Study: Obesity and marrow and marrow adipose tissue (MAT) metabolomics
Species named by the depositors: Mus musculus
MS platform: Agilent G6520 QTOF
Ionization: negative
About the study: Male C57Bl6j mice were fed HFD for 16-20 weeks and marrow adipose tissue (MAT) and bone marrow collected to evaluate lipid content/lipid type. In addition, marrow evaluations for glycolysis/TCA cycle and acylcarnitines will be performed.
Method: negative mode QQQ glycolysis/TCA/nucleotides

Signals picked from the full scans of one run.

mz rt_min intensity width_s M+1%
967.312 6.88 2.1e3 53 -
762.455 6.88 1.6e3 67 -
706.489 6.88 1.4e3 16 -
1178.154 6.88 1.1e3 37 -
1008.282 6.88 9.4e2 64 -
1029.259 6.90 3.2e3 69 -
1057.245 6.90 2.8e3 71 -
652.524 6.90 2.0e3 38 -
189.038 6.90 1.5e3 77 -
799.420 6.90 1.4e3 83 -
1089.546 6.90 1.0e3 72 -
918.335 6.90 9.6e2 53 -
1090.215 6.92 3.1e3 76 -
646.533 6.92 2.7e3 37 -
1084.228 6.92 2.7e3 38 -
204.066 6.92 2.4e3 48 -
1143.187 6.92 2.4e3 65 -
791.447 6.92 1.6e3 20 -
1112.236 6.92 1.2e3 9 -
860.374 6.92 1.1e3 57 -
1184.155 6.92 8.8e2 37 -
906.503 6.92 8.3e2 11 -
1053.298 6.92 8.2e2 8 -
1110.209 6.92 8.1e2 33 -
741.458 6.92 8.0e2 30 -
1142.183 6.93 2.0e3 30 -
308.792 6.93 9.8e2 20 -
804.411 6.93 9.0e2 65 -
731.551 6.93 8.4e2 13 -
763.450 6.95 3.3e3 81 -
1148.174 6.95 3.2e3 65 -
1058.241 6.95 3.1e3 67 88
1031.257 6.95 2.2e3 80 -
1142.199 6.95 2.0e3 13 -
1173.162 6.95 1.5e3 31 -
887.358 6.95 1.4e3 63 -
1036.247 6.95 1.3e3 67 -
848.402 6.95 1.2e3 8 -
593.566 6.95 9.3e2 26 -
917.334 6.95 9.3e2 35 -
